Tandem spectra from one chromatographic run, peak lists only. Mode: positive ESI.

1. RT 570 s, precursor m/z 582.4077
peaks = [
    (582.406,999),
    (579.425,198),
    (580.422,101),
    (330.890,46),
    (240.919,34),
    (226.954,29),
    (348.899,21),
    (400.845,20),
    (267.158,17),
    (329.245,16)
]

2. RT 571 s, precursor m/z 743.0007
peaks = [
    (743.000,999),
    (739.575,143),
    (740.575,99),
    (739.519,89),
    (226.952,55),
    (740.512,51),
    (741.449,45),
    (679.463,34),
    (115.077,32),
    (719.503,28)
]

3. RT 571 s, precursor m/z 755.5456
peaks = [
    (753.546,999),
    (752.523,761),
    (447.296,371),
    (457.311,351),
    (753.997,274),
    (337.104,265),
    (752.981,250),
    (617.442,248),
    (117.091,217),
    (389.249,210)
]

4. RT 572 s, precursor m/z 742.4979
peaks = [
    (742.499,999),
    (739.568,135),
    (740.575,62),
    (739.517,61),
    (226.953,37),
    (719.995,33),
    (719.499,24),
    (740.493,23),
    (543.400,21),
    (87.048,18)
]

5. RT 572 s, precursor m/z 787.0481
peaks = [
    (787.045,999),
    (783.596,63),
    (784.603,57),
    (785.531,28),
    (757.525,18),
    (717.491,16),
    (337.107,15),
    (784.508,12),
    (447.292,11),
    (226.952,11)
]

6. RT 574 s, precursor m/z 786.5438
peaks = [
    (786.545,999),
    (783.596,38),
    (717.507,23),
    (784.597,17),
    (783.542,13),
    (718.512,10),
    (117.091,10),
    (505.340,7),
    (447.294,7),
    (782.573,7)
]

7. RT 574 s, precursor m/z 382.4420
peaks = [
    (382.443,999),
    (158.197,40),
    (214.256,31)
]

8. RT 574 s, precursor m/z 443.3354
peaks = [
    (443.337,999),
    (441.316,84),
    (259.038,39)
]

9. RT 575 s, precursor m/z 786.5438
peaks = [
    (786.544,999),
    (783.598,15),
    (717.507,12),
    (447.294,8),
    (784.600,8),
    (175.134,6),
    (563.381,6),
    (621.427,5),
    (389.253,5),
    (505.333,5)
]

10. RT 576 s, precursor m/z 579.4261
peaks = [
    (579.425,999),
    (577.414,777),
    (576.416,306),
    (240.919,82),
    (330.893,64),
    (369.342,45),
    (308.903,38),
    (226.952,35),
    (577.884,35)
]

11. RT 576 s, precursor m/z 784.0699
peaks = [
    (447.295,999),
    (781.570,688),
    (717.507,681),
    (505.339,661),
    (389.250,625),
    (117.092,558),
    (175.134,546),
    (621.422,546),
    (780.548,489),
    (563.374,477)
]

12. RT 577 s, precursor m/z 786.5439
peaks = [
    (786.544,999),
    (447.295,8),
    (783.596,8),
    (563.378,6),
    (505.336,6),
    (621.416,6),
    (784.603,5)
]

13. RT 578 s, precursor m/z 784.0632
peaks = [
    (447.294,999),
    (389.250,908),
    (621.421,872),
    (117.092,808),
    (505.336,792),
    (679.458,750),
    (737.504,731),
    (186.125,706),
    (781.576,681),
    (782.538,652)
]

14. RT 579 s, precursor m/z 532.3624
peaks = [
    (532.362,999),
    (530.391,83),
    (529.371,81),
    (158.966,63),
    (529.331,49),
    (90.978,48)
]

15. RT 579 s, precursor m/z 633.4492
peaks = [
    (633.450,999),
    (226.953,391),
    (211.095,276),
    (158.966,136),
    (631.448,135),
    (90.979,101),
    (445.346,80),
    (630.443,55),
    (463.358,30),
    (209.083,23)
]

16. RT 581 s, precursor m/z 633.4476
peaks = [
    (633.450,999),
    (226.953,334),
    (211.096,238),
    (158.965,166),
    (631.430,88),
    (445.344,83),
    (90.978,52),
    (630.434,43),
    (630.500,32),
    (446.356,26)
]

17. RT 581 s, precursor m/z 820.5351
peaks = [
    (787.047,999),
    (786.546,880),
    (787.546,535),
    (788.051,172),
    (817.058,111),
    (817.575,101),
    (816.561,98),
    (786.031,77),
    (785.536,58),
    (820.536,48)
]

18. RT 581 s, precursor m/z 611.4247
peaks = [
    (611.428,999),
    (423.363,367),
    (424.370,106),
    (608.477,46),
    (337.106,44),
    (158.965,32),
    (285.221,31),
    (609.474,25),
    (425.375,21),
    (609.426,21)
]

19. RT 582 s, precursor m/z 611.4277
peaks = [
    (611.427,999),
    (423.366,106),
    (424.366,52),
    (609.427,28),
    (608.453,27),
    (226.953,26),
    (609.474,25),
    (337.102,14),
    (547.403,14),
    (217.161,12)
]

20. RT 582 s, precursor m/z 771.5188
peaks = [
    (771.521,999),
    (226.952,186),
    (769.584,70),
    (769.440,57),
    (769.535,53),
    (389.256,44),
    (447.293,43),
    (414.303,39),
    (769.943,39),
    (362.930,38)
]

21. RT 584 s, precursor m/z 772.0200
peaks = [
    (772.021,999),
    (226.953,218),
    (769.568,66),
    (769.433,61),
    (748.534,45),
    (362.925,44),
    (414.303,42),
    (769.941,34),
    (749.016,30),
    (749.527,29)
]

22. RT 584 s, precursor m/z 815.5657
peaks = [
    (815.565,999),
    (786.544,33),
    (813.606,30),
    (787.047,21),
    (226.950,18),
    (813.530,15),
    (175.135,15),
    (652.588,13),
    (634.581,10),
    (812.603,10)
]

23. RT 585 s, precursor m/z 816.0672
peaks = [
    (816.067,999),
    (814.559,29),
    (786.546,23),
    (787.042,16),
    (505.343,13),
    (813.553,12),
    (563.380,12),
    (447.299,11),
    (813.611,10),
    (117.093,9)
]

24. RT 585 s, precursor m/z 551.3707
peaks = [
    (551.378,999),
    (548.397,236),
    (549.407,217),
    (265.140,169),
    (266.145,63),
    (240.922,46)
]

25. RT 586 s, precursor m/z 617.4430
peaks = [
    (617.439,999),
    (615.424,433),
    (333.168,400),
    (540.007,399),
    (477.991,191),
    (558.018,127),
    (475.998,99),
    (615.936,85),
    (393.972,69),
    (334.173,55)
]

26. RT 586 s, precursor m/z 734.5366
peaks = [
    (732.517,999),
    (734.533,735),
    (454.294,524),
    (731.520,259),
    (455.294,175),
    (663.467,159),
    (226.956,152),
    (664.460,126),
    (443.331,90),
    (547.401,65)
]

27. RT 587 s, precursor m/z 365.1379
peaks = [
    (365.139,999),
    (90.978,548),
    (158.965,349),
    (226.953,159),
    (243.098,69)
]

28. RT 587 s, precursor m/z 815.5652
peaks = [
    (815.564,999),
    (505.340,9),
    (447.297,8),
    (621.413,7),
    (679.463,6),
    (563.377,5),
    (389.253,5),
    (186.127,5),
    (813.600,5)
]

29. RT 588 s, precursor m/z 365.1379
peaks = [
    (365.138,999),
    (90.979,696),
    (158.966,346),
    (226.953,204),
    (184.889,82),
    (243.098,74)
]

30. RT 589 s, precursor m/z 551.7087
peaks = [
    (551.709,999),
    (549.411,48),
    (142.937,28),
    (549.337,23),
    (226.955,16),
    (389.263,16),
    (158.968,15),
    (548.468,12)
]

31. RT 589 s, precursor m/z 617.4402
peaks = [
    (617.441,999),
    (615.425,242),
    (540.010,193),
    (333.169,142),
    (477.991,94),
    (331.155,65),
    (393.972,56),
    (558.021,52),
    (615.932,37),
    (455.986,30)
]

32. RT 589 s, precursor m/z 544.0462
peaks = [
    (261.147,999),
    (262.151,145),
    (541.360,76),
    (252.875,40),
    (447.300,38),
    (337.110,37),
    (90.977,33),
    (389.251,26),
    (158.963,25),
    (313.199,24)
]

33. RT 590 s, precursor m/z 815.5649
peaks = [
    (815.565,999),
    (679.464,7),
    (621.422,6),
    (563.376,6),
    (447.296,6),
    (389.252,6),
    (505.335,6)
]

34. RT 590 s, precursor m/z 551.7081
peaks = [
    (551.708,999),
    (142.939,69),
    (549.409,47),
    (505.341,29),
    (549.486,18),
    (549.366,17),
    (216.922,16),
    (389.257,13),
    (548.401,13),
    (447.295,13)
]

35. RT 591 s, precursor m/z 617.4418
peaks = [
    (617.440,999),
    (615.426,226),
    (333.169,131),
    (540.006,121),
    (558.018,84),
    (477.987,64),
    (331.154,56),
    (393.971,48),
    (475.997,45),
    (615.933,40)
]

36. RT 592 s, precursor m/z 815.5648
peaks = [
    (815.565,999),
    (505.339,8),
    (447.294,7),
    (621.422,6),
    (117.092,5)
]

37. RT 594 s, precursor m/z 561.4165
peaks = [
    (561.415,999),
    (559.397,81),
    (158.966,36),
    (558.431,33),
    (90.979,27),
    (559.513,24),
    (226.955,24),
    (559.481,22),
    (330.887,20),
    (218.923,17)
]

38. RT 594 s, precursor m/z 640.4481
peaks = [
    (640.449,999),
    (638.449,68),
    (637.435,49),
    (637.943,41),
    (637.493,33),
    (325.199,25),
    (458.844,22),
    (390.851,19),
    (337.102,18),
    (226.953,18)
]

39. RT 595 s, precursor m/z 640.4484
peaks = [
    (640.450,999),
    (637.442,88),
    (638.447,58),
    (637.947,39),
    (385.205,19),
    (638.400,19),
    (411.377,14),
    (322.869,13),
    (337.101,13)
]

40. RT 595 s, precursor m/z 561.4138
peaks = [
    (561.415,999),
    (559.400,101),
    (226.952,37),
    (240.923,32),
    (559.523,30),
    (275.128,25),
    (249.113,22),
    (277.142,20),
    (158.965,16),
    (330.898,15)
]

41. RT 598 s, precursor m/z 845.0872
peaks = [
    (845.088,999),
    (843.582,29),
    (816.069,11),
    (505.334,10),
    (737.504,8),
    (815.561,8),
    (841.598,8),
    (563.383,8),
    (679.461,7),
    (621.417,7)
]

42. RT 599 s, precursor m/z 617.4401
peaks = [
    (617.442,999),
    (540.007,358),
    (615.426,218),
    (558.021,132),
    (333.169,108),
    (477.995,86),
    (455.993,64),
    (393.973,56),
    (317.175,55),
    (475.996,54)
]

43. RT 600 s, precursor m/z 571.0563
peaks = [
    (571.055,999),
    (158.966,26),
    (315.160,25),
    (343.223,16),
    (226.954,14),
    (322.865,11),
    (569.484,9),
    (567.901,8),
    (563.379,7),
    (243.944,7)
]

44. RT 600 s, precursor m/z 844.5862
peaks = [
    (844.586,999),
    (621.424,9),
    (186.125,8),
    (389.253,6),
    (117.093,6),
    (563.377,6),
    (447.296,6),
    (505.338,5)
]

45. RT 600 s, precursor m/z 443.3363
peaks = [
    (443.338,999),
    (441.318,54),
    (259.034,49),
    (179.073,38)
]

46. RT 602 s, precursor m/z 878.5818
peaks = [
    (844.586,999),
    (845.085,942),
    (845.590,527),
    (846.094,183),
    (846.594,60),
    (845.000,38),
    (843.579,32),
    (875.573,26),
    (226.953,25),
    (875.634,21)
]

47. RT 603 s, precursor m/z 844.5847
peaks = [
    (844.586,999),
    (505.336,6),
    (621.418,6),
    (563.379,6),
    (679.461,6),
    (447.297,6),
    (389.249,5)
]

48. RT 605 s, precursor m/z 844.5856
peaks = [
    (844.587,999),
    (563.377,6),
    (447.295,6),
    (505.335,5),
    (621.422,5),
    (737.507,5)
]

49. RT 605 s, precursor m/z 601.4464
peaks = [
    (317.174,999),
    (601.446,398),
    (318.176,215),
    (599.430,81),
    (315.160,60),
    (411.363,51),
    (226.955,44),
    (319.182,25),
    (158.965,21),
    (412.375,19)
]

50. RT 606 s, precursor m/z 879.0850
peaks = [
    (844.586,999),
    (845.089,807),
    (845.588,456),
    (846.088,181),
    (846.590,68),
    (844.082,29),
    (226.951,28),
    (847.083,21),
    (265.964,20),
    (843.564,15)
]

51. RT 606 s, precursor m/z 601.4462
peaks = [
    (317.174,999),
    (601.447,300),
    (411.363,278),
    (318.177,165),
    (412.367,80),
    (599.429,48),
    (315.159,43),
    (319.182,29),
    (158.966,20),
    (599.490,15)
]

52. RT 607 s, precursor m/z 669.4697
peaks = [
    (669.470,999),
    (226.953,113),
    (667.551,42),
    (158.964,36),
    (666.481,32),
    (667.511,31),
    (666.537,29),
    (601.445,28),
    (365.134,27),
    (667.436,26)
]

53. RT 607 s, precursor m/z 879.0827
peaks = [
    (844.586,999),
    (845.086,871),
    (845.591,509),
    (846.091,195),
    (846.595,65),
    (875.114,57),
    (875.614,40),
    (226.952,38),
    (844.076,36),
    (265.967,25)
]

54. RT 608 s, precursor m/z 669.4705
peaks = [
    (669.470,999),
    (226.952,73),
    (666.539,34),
    (158.965,33),
    (667.495,32),
    (666.508,25),
    (317.177,20),
    (667.789,18),
    (667.455,18),
    (90.979,15)
]

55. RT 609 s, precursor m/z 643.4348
peaks = [
    (643.436,999),
    (233.078,304),
    (640.448,143),
    (641.491,112),
    (641.448,103),
    (640.950,74),
    (333.164,62),
    (164.921,44),
    (361.202,40),
    (237.227,37)
]

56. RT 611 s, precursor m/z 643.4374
peaks = [
    (643.434,999),
    (233.078,360),
    (333.171,123),
    (641.472,114),
    (237.222,98),
    (640.446,86),
    (164.921,54),
    (640.953,51),
    (226.952,50),
    (145.064,50)
]

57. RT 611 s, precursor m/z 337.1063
peaks = [
    (337.106,999),
    (335.186,115)
]

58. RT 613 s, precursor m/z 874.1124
peaks = [
    (874.109,999),
    (872.601,29),
    (226.952,10),
    (621.418,8),
    (737.506,7),
    (679.459,7),
    (117.091,6),
    (505.337,6),
    (389.255,6),
    (186.126,5)
]

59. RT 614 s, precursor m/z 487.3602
peaks = [
    (487.362,999),
    (485.346,109),
    (226.956,93),
    (216.924,82),
    (90.979,71),
    (158.964,64),
    (80.951,45),
    (240.913,30)
]

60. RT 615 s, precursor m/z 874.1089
peaks = [
    (874.109,999),
    (872.601,28),
    (737.495,7),
    (563.378,6),
    (389.251,6),
    (117.093,6),
    (447.295,6)
]

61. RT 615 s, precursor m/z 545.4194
peaks = [
    (233.116,999),
    (545.419,570),
    (235.134,187),
    (234.118,109),
    (261.145,100),
    (337.111,94),
    (216.925,70),
    (158.965,67),
    (219.100,61),
    (233.086,55)
]

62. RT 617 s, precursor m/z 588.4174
peaks = [
    (305.175,999),
    (588.416,829),
    (389.253,827),
    (585.450,758),
    (447.293,756),
    (563.378,733),
    (409.269,682),
    (226.949,586),
    (586.438,487),
    (351.229,456)
]

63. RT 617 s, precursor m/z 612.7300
peaks = [
    (590.070,999),
    (590.401,907),
    (590.739,519),
    (591.071,176),
    (317.173,172),
    (609.749,134),
    (233.115,116),
    (610.435,103),
    (591.409,80),
    (609.416,72)
]

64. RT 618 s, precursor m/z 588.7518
peaks = [
    (305.172,999),
    (301.176,912),
    (447.295,763),
    (389.254,742),
    (505.337,647),
    (438.291,619),
    (563.377,482),
    (313.203,406),
    (467.303,394),
    (585.438,394)
]

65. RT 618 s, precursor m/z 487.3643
peaks = [
    (487.363,999),
    (158.966,111),
    (216.926,85),
    (90.978,64),
    (485.341,60),
    (226.948,58),
    (330.897,34),
    (485.400,30)
]

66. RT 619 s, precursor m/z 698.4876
peaks = [
    (698.490,999),
    (226.953,477),
    (417.226,129),
    (695.488,108),
    (695.233,103),
    (695.540,92),
    (694.976,84),
    (158.966,80),
    (627.439,69),
    (362.925,56)
]

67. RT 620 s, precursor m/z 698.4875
peaks = [
    (698.491,999),
    (226.953,273),
    (158.964,76),
    (417.223,76),
    (695.479,73),
    (694.988,55),
    (695.230,47),
    (414.305,42),
    (669.482,42),
    (680.713,34)
]

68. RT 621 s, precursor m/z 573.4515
peaks = [
    (261.147,999),
    (573.454,536),
    (411.365,195),
    (262.153,177),
    (337.106,53),
    (412.372,46),
    (365.134,42),
    (571.427,38),
    (226.953,36),
    (413.370,31)
]

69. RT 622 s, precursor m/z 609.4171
peaks = [
    (609.417,999),
    (590.403,194),
    (590.069,155),
    (590.737,82),
    (158.967,66),
    (226.953,55),
    (607.460,51),
    (265.964,40),
    (129.989,34),
    (389.259,31)
]

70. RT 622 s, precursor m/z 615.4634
peaks = [
    (317.175,999),
    (590.403,455),
    (615.459,296),
    (590.067,274),
    (590.735,199),
    (613.445,155),
    (591.073,139),
    (318.176,119),
    (307.189,114),
    (411.369,110)
]

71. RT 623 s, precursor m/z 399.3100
peaks = [
    (399.309,999),
    (396.426,113),
    (129.989,99),
    (397.460,81),
    (396.461,73),
    (397.419,63),
    (397.293,53),
    (90.978,39)
]

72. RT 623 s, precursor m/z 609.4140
peaks = [
    (609.416,999),
    (590.065,43),
    (607.481,28),
    (590.403,24),
    (607.433,23),
    (129.988,22),
    (606.465,21),
    (265.964,18),
    (590.742,18),
    (158.965,18)
]

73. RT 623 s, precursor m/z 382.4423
peaks = [
    (382.441,999),
    (158.968,49),
    (90.978,35)
]

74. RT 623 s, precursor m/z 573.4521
peaks = [
    (261.148,999),
    (573.450,597),
    (262.151,162),
    (158.965,43),
    (275.168,42),
    (289.179,32),
    (337.104,29),
    (571.441,27),
    (216.925,26),
    (226.955,21)
]

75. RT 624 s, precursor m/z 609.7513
peaks = [
    (609.750,999),
    (607.486,12),
    (158.966,9),
    (590.056,8),
    (590.397,8),
    (389.255,7),
    (337.108,6),
    (505.336,6),
    (606.445,6),
    (563.368,6)
]

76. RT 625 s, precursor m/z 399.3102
peaks = [
    (399.309,999),
    (396.457,109),
    (396.427,87),
    (397.421,64),
    (129.989,60),
    (397.461,56),
    (144.139,35),
    (90.977,32),
    (397.294,26)
]

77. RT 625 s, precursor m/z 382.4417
peaks = [
    (382.443,999),
    (90.979,52),
    (107.968,39),
    (130.162,38)
]

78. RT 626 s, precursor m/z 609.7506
peaks = [
    (609.751,999),
    (447.298,6),
    (563.377,6)
]

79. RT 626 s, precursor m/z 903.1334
peaks = [
    (903.130,999),
    (901.619,36),
    (226.953,30),
    (362.925,12),
    (737.498,8),
    (430.915,8),
    (158.967,8),
    (899.626,7),
    (873.598,7),
    (447.293,7)
]

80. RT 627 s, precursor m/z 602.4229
peaks = [
    (315.158,999),
    (599.432,781),
    (600.437,362),
    (317.173,335),
    (319.191,322),
    (389.253,320),
    (438.291,251),
    (599.738,238),
    (409.272,222),
    (467.319,209)
]

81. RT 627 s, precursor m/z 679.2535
peaks = [
    (365.137,999),
    (337.107,434),
    (366.141,223),
    (677.524,215),
    (338.108,96),
    (676.491,60),
    (226.952,56),
    (367.142,41),
    (158.965,39),
    (391.252,37)
]

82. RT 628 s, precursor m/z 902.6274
peaks = [
    (902.629,999),
    (226.952,16),
    (899.965,10),
    (563.384,9),
    (117.092,7),
    (899.632,7),
    (505.334,7),
    (679.460,7),
    (900.644,6),
    (795.546,6)
]

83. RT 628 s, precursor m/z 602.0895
peaks = [
    (315.159,999),
    (599.429,755),
    (343.223,389),
    (599.734,349),
    (600.438,280),
    (319.188,243),
    (438.293,194),
    (316.163,191),
    (447.295,172),
    (600.067,160)
]

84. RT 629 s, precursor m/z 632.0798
peaks = [
    (609.751,999),
    (609.418,797),
    (610.086,613),
    (226.953,450),
    (629.475,261),
    (610.422,227),
    (158.966,218),
    (317.174,126),
    (630.475,115),
    (90.979,61)
]

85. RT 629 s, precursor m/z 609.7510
peaks = [
    (609.751,999),
    (447.295,6),
    (505.335,5)
]

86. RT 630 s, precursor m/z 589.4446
peaks = [
    (589.444,999),
    (587.432,187),
    (587.473,149),
    (587.546,131),
    (275.127,61),
    (333.209,54),
    (265.143,48),
    (303.197,38),
    (586.457,35),
    (275.163,33)
]

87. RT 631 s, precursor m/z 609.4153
peaks = [
    (609.750,999),
    (609.416,891),
    (608.745,13),
    (609.081,13),
    (609.605,8),
    (609.251,7)
]

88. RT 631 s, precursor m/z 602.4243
peaks = [
    (319.191,999),
    (315.158,895),
    (599.428,789),
    (343.224,514),
    (409.270,508),
    (447.294,472),
    (438.292,469),
    (599.733,466),
    (600.445,445),
    (389.255,407)
]

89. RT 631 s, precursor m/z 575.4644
peaks = [
    (575.465,999),
    (573.454,263),
    (319.226,255),
    (337.108,107),
    (291.197,87),
    (263.165,70),
    (261.148,63),
    (158.964,61),
    (573.177,47),
    (261.117,47)
]

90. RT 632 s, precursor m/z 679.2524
peaks = [
    (365.138,999),
    (337.107,570),
    (366.140,247),
    (677.518,160),
    (338.111,113),
    (676.523,79),
    (676.499,77),
    (675.506,49),
    (399.215,43),
    (367.148,39)
]

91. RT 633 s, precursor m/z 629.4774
peaks = [
    (317.174,999),
    (629.475,400),
    (609.414,276),
    (609.751,256),
    (318.176,178),
    (610.088,112),
    (627.463,89),
    (315.160,54),
    (226.953,42),
    (610.414,40)
]

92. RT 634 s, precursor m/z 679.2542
peaks = [
    (365.137,999),
    (337.106,497),
    (366.141,225),
    (677.503,124),
    (338.110,95),
    (676.514,71),
    (676.483,60),
    (675.507,41),
    (367.145,38),
    (226.950,34)
]

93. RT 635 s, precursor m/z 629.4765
peaks = [
    (317.174,999),
    (629.477,320),
    (318.178,192),
    (609.416,94),
    (609.751,90),
    (627.457,50),
    (610.086,45),
    (319.182,33),
    (315.158,25),
    (610.421,24)
]

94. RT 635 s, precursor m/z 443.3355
peaks = [
    (443.337,999),
    (389.174,82),
    (179.069,49),
    (259.036,41),
    (441.324,36),
    (337.105,25)
]

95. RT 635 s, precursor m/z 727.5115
peaks = [
    (727.513,999),
    (417.228,124),
    (725.527,106),
    (725.591,65),
    (226.951,60),
    (415.214,37),
    (724.551,37),
    (445.258,28),
    (418.229,24),
    (599.467,24)
]

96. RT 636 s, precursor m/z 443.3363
peaks = [
    (443.337,999),
    (441.321,48),
    (389.176,46),
    (129.988,40),
    (259.036,37),
    (315.099,34),
    (287.098,27),
    (179.072,26),
    (177.032,25),
    (158.964,24)
]

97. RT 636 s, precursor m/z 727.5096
peaks = [
    (727.512,999),
    (417.223,96),
    (226.953,71),
    (725.517,70),
    (725.582,64),
    (265.964,51),
    (415.212,40),
    (724.577,36),
    (445.264,30),
    (418.224,26)
]

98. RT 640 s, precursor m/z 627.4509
peaks = [
    (317.174,999),
    (625.503,237),
    (318.176,147),
    (627.460,87),
    (226.954,65),
    (216.926,56),
    (158.965,51),
    (315.155,50),
    (624.033,31),
    (563.382,30)
]

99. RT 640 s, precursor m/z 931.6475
peaks = [
    (931.648,999),
    (902.628,32),
    (226.954,32),
    (903.132,20),
    (929.678,17),
    (505.339,17),
    (737.508,16),
    (679.462,15),
    (621.416,14)
]

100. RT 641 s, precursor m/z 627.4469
peaks = [
    (317.173,999),
    (625.504,241),
    (318.177,161),
    (226.953,115),
    (447.300,73),
    (389.252,63),
    (627.456,56),
    (216.924,54),
    (438.290,51),
    (505.333,48)
]

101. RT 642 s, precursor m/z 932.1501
peaks = [
    (932.151,999),
    (930.646,27),
    (186.128,10),
    (796.554,10),
    (902.620,10),
    (420.880,8)
]

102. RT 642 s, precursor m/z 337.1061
peaks = [
    (337.106,999),
    (335.182,109)
]

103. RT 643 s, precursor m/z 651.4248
peaks = [
    (628.763,999),
    (629.098,958),
    (337.105,699),
    (629.432,645),
    (629.766,236),
    (338.109,149),
    (630.103,81),
    (608.429,50),
    (226.953,47),
    (649.453,35)
]

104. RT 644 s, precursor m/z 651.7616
peaks = [
    (629.097,999),
    (628.763,964),
    (629.431,638),
    (337.106,571),
    (629.766,284),
    (338.110,136),
    (630.100,91),
    (608.424,70),
    (226.953,42),
    (630.432,33)
]

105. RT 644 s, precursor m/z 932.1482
peaks = [
    (932.149,999),
    (930.643,23),
    (563.377,10),
    (929.686,7),
    (226.950,6),
    (679.446,6),
    (795.551,6),
    (621.408,5)
]

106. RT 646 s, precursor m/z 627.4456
peaks = [
    (317.173,999),
    (625.507,780),
    (226.953,583),
    (389.253,556),
    (621.419,539),
    (467.311,531),
    (505.336,426),
    (563.385,412),
    (447.295,411),
    (409.266,393)
]

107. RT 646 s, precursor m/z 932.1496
peaks = [
    (932.150,999),
    (226.953,10),
    (621.419,10),
    (795.530,9),
    (930.616,9),
    (505.346,8),
    (679.468,8),
    (929.679,6),
    (175.135,6),
    (265.963,6)
]

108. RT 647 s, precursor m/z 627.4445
peaks = [
    (625.499,999),
    (226.953,964),
    (447.296,713),
    (389.253,705),
    (505.336,671),
    (438.286,663),
    (621.420,636),
    (319.188,526),
    (627.441,500),
    (380.244,465)
]

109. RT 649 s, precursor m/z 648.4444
peaks = [
    (628.762,999),
    (629.097,762),
    (337.106,725),
    (648.446,563),
    (629.433,493),
    (629.769,166),
    (338.111,97),
    (645.477,47),
    (226.953,41),
    (630.093,39)
]

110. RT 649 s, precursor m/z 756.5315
peaks = [
    (756.532,999),
    (753.519,184),
    (753.278,145),
    (226.953,142),
    (753.023,80),
    (753.768,68),
    (754.593,63),
    (754.522,52),
    (752.907,48),
    (216.925,46)
]

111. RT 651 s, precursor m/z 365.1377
peaks = [
    (365.137,999),
    (90.979,656),
    (158.965,361),
    (226.953,163),
    (243.102,43),
    (105.033,30),
    (108.988,28)
]

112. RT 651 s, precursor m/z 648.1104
peaks = [
    (648.110,999),
    (337.106,386),
    (628.763,341),
    (629.099,281),
    (629.433,172),
    (629.768,63),
    (338.108,48),
    (226.954,36),
    (645.498,36),
    (630.103,26)
]

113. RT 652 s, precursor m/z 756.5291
peaks = [
    (756.532,999),
    (753.523,270),
    (226.952,211),
    (753.272,124),
    (753.766,107),
    (216.925,74),
    (754.022,65),
    (753.022,58),
    (753.124,53),
    (754.534,45)
]

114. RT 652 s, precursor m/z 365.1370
peaks = [
    (365.138,999),
    (90.978,611),
    (158.965,342),
    (226.953,160),
    (243.103,71)
]

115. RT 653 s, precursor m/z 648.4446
peaks = [
    (648.445,999),
    (337.105,174),
    (628.762,76),
    (629.098,56),
    (629.431,39),
    (629.762,17),
    (338.109,17),
    (645.487,13),
    (226.949,13),
    (646.467,7)
]

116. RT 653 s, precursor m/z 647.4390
peaks = [
    (337.106,999),
    (647.438,614),
    (629.096,452),
    (628.763,400),
    (645.505,217),
    (629.434,174),
    (338.111,148),
    (644.493,130),
    (226.950,117),
    (629.768,70)
]

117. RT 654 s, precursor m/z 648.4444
peaks = [
    (648.445,999),
    (337.106,102),
    (628.763,30),
    (629.095,29),
    (338.111,14),
    (629.429,14),
    (409.269,8),
    (645.509,8),
    (226.951,7),
    (646.509,6)
]

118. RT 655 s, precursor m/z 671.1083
peaks = [
    (648.445,999),
    (648.111,859),
    (648.778,764),
    (649.115,381),
    (226.951,92),
    (647.770,84),
    (649.449,70),
    (265.966,67),
    (668.482,62),
    (647.444,62)
]

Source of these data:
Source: Homo sapiens
MS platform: impact
Sample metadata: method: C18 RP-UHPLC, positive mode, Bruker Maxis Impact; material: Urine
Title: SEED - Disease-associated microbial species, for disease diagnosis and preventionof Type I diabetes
